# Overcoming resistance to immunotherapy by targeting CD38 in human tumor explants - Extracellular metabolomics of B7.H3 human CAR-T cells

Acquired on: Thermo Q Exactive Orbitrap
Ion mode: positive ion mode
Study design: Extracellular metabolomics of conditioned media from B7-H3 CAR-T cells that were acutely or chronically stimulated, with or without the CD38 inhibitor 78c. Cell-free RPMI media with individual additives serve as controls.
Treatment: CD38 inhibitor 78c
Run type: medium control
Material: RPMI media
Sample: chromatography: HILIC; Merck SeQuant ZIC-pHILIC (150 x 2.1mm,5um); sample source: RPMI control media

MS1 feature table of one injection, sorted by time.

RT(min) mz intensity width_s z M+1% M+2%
7.34 103.058 4.6e5 10 - - -
7.36 75.076 3.0e6 17 - - -
7.36 157.097 2.6e6 20 - - -
7.36 160.035 1.1e6 13 - - -
7.36 368.167 9.0e5 8 - - -
7.38 186.088 8.3e5 17 - - -
7.38 242.158 5.7e5 17 - - -
7.38 582.273 3.9e5 36 - - -
7.38 138.053 3.7e5 9 - - -
7.38 288.119 3.6e5 23 - - -
7.42 136.076 2.4e6 5 - - -
7.42 116.103 2.3e6 14 - - -
7.42 116.080 2.2e6 14 - - -
7.42 121.088 4.9e5 16 - - -
7.42 194.048 4.1e5 31 - - -
7.42 354.202 3.6e5 17 - - -
7.44 116.085 1.6e6 13 - - -
7.44 98.060 3.7e5 29 - - -
7.46 241.155 3.0e6 18 - - -
7.46 381.137 5.5e5 23 - - -
7.48 257.077 2.0e6 15 1 13 -
7.48 392.288 4.2e5 35 - - -
7.50 378.140 1.6e6 14 1 24 -
7.50 275.088 1.6e6 24 - - -
7.50 184.061 1.0e6 38 - - -
7.50 182.069 7.3e5 15 - - -
7.50 175.072 5.9e5 23 - - -
7.50 253.046 4.7e5 10 - - -
7.52 145.099 2.6e6 6 - - -
7.52 269.074 8.7e5 12 - - -
7.52 211.072 6.0e5 16 - - -
7.52 279.059 5.4e5 15 - - -
7.52 211.106 4.1e5 9 - - -
7.54 120.081 3.4e6 5 - - -
7.54 182.092 3.0e6 9 - - -
7.54 126.103 2.9e6 15 - - -
7.54 126.066 2.7e6 5 - - -
7.54 198.088 2.6e6 5 - - -
7.54 205.098 2.5e6 7 - - -
7.54 110.071 2.4e6 5 - - -
7.54 194.104 2.2e6 7 - - -
7.54 173.129 2.1e6 5 - - -
7.54 156.077 2.1e6 6 - - -
7.54 143.082 2.1e6 5 - - -
7.54 152.082 1.9e6 5 - - -
7.54 184.108 1.8e6 17 - - -
7.54 207.124 1.8e6 6 - - -
7.54 133.032 1.8e6 5 - - -
7.54 247.130 1.4e6 6 - - -
7.54 217.119 1.4e6 5 - - -
7.54 137.046 1.3e6 7 - - -
7.54 262.129 1.1e6 5 - - -
7.54 173.082 1.1e6 13 - - -
7.54 228.098 1.1e6 12 - - -
7.54 172.108 1.1e6 5 - - -
7.54 187.144 1.1e6 6 - - -
7.54 231.134 9.8e5 20 - - -
7.54 188.093 9.0e5 6 - - -
7.54 109.076 8.5e5 5 - - -
7.54 257.125 7.0e5 21 - - -
7.54 286.140 7.0e5 7 - - -
7.54 219.134 6.7e5 9 - - -
7.54 214.119 6.4e5 8 - - -
7.54 129.066 5.2e5 9 - - -
7.54 255.134 5.1e5 8 - - -
7.54 142.086 4.8e5 21 - - -
7.54 89.071 4.5e5 70 - - -
7.55 107.049 8.0e5 6 - - -
7.57 226.045 1.6e6 15 - - -
7.57 248.096 1.3e6 13 - - -
7.57 136.070 6.9e5 5 - - -
7.57 286.104 5.5e5 18 - - -
7.59 206.082 9.1e5 13 - - -
7.59 165.061 6.5e5 8 - - -
7.59 169.061 5.4e5 28 - - -
7.59 160.108 5.0e5 13 - - -
7.59 193.134 3.8e5 45 - - -
7.59 289.073 3.6e5 16 - - -
7.61 137.060 1.8e6 12 - - -
7.61 103.054 7.7e5 15 - - -
7.61 184.072 7.3e5 18 - - -
7.61 122.081 6.3e5 9 - - -
7.61 109.065 4.7e5 9 - - -
7.61 77.039 4.1e5 10 - - -
7.63 130.068 2.8e6 8 - - -
7.63 150.076 2.2e6 14 - - -
7.63 127.076 1.7e6 12 - - -
7.63 223.108 1.4e6 12 - - -
7.63 91.054 1.2e6 14 - - -
7.63 285.058 1.2e6 18 - - -
7.63 95.049 9.8e5 10 - - -
7.63 152.048 7.9e5 70 - - -
7.63 257.090 6.2e5 12 - - -
7.63 242.150 6.1e5 15 - - -
7.63 160.076 5.9e5 13 - - -
7.63 144.096 5.8e5 10 - - -
7.65 575.131 2.9e6 21 1 37 15
7.65 444.150 2.9e6 16 1 21 -
7.65 191.105 2.3e6 12 - - -
7.65 183.078 1.7e6 14 - - -
